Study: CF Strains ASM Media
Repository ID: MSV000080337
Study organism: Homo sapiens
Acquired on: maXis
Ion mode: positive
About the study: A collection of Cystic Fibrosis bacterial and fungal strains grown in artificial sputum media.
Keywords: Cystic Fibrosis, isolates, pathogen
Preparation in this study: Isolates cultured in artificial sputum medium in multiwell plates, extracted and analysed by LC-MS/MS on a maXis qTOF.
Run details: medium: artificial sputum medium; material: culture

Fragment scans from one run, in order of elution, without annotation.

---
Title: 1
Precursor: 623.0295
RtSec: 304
mz: [623.033, 558.014, 541.995, 540.006, 477.985, 475.992, 457.974, 455.988, 413.971, 411.988, 395.970, 393.967, 331.950, 106.046]
ab: [94, 26, 21, 100, 75, 32, 27, 26, 21, 27, 25, 30, 23, 26]

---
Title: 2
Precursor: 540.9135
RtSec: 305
mz: [540.914, 538.917, 382.034, 381.077, 381.030, 380.032, 379.031, 355.946, 354.945, 352.947, 211.071, 210.068, 202.950, 153.001]
ab: [49, 13, 14, 19, 100, 33, 91, 16, 65, 83, 12, 44, 14, 39]

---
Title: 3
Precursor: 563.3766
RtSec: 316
mz: [563.377, 429.037, 404.328, 389.262, 355.229, 314.948, 300.905, 262.013, 214.052, 176.084, 135.982, 124.038, 118.087, 84.008]
ab: [100, 11, 10, 12, 10, 11, 10, 12, 10, 15, 14, 10, 11, 11]

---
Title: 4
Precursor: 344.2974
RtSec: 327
mz: [319.682, 259.135, 241.269, 241.238, 240.233, 240.190, 221.217, 184.181, 183.174, 182.953, 170.064, 143.077, 120.080, 93.071]
ab: [18, 13, 15, 33, 100, 14, 16, 12, 15, 13, 12, 13, 13, 12]

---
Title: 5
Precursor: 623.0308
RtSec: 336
mz: [623.031, 621.415, 558.010, 540.004, 477.998, 475.992, 393.970, 352.020, 333.955, 331.960, 269.932, 233.978, 208.967, 125.988]
ab: [100, 95, 28, 65, 42, 30, 35, 13, 15, 24, 20, 16, 13, 14]

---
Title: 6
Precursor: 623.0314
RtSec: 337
mz: [623.031, 621.423, 558.014, 540.007, 478.977, 477.988, 475.994, 457.990, 455.982, 413.978, 395.966, 393.970, 331.954, 157.113]
ab: [100, 76, 39, 84, 24, 54, 19, 22, 36, 21, 16, 18, 16, 15]

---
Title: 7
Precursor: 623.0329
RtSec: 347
mz: [623.031, 558.014, 541.011, 540.010, 477.988, 455.988, 415.985, 393.970, 351.960, 331.955, 330.962, 282.282, 243.947, 233.080]
ab: [100, 34, 45, 68, 49, 25, 22, 27, 21, 18, 17, 43, 20, 18]

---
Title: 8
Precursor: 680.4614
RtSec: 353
mz: [680.460, 622.025, 603.291, 533.065, 510.669, 453.171, 450.888, 400.851, 342.226, 315.078, 271.047, 151.161, 138.060, 115.039]
ab: [100, 36, 27, 27, 29, 35, 26, 30, 35, 26, 32, 31, 48, 34]

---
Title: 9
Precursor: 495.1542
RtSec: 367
mz: [480.362, 453.323, 445.104, 439.203, 438.201, 437.237, 437.192, 436.976, 387.660, 361.820, 244.173, 239.057, 227.091, 225.931]
ab: [12, 15, 14, 16, 34, 17, 100, 11, 14, 10, 11, 12, 13, 13]

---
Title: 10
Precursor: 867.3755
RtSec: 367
mz: [801.005, 456.159, 455.166, 454.238, 454.170, 453.865, 453.167, 438.203, 437.195, 432.235, 333.012, 247.931, 216.845, 164.930]
ab: [4, 5, 11, 4, 30, 4, 100, 7, 9, 4, 4, 4, 5, 5]

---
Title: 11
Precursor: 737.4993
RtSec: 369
mz: [737.502, 734.128, 645.713, 644.022, 438.198, 437.194, 286.923, 283.148, 256.938, 184.105, 180.811, 164.929, 115.033, 99.086]
ab: [100, 12, 15, 15, 20, 39, 13, 13, 11, 14, 15, 22, 13, 16]

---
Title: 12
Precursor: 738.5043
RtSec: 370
mz: [738.508, 736.434, 683.997, 644.012, 439.200, 438.191, 437.196, 400.938, 373.271, 190.981, 184.072, 172.988, 151.009, 129.107]
ab: [74, 28, 26, 54, 22, 27, 100, 24, 22, 26, 36, 29, 24, 29]
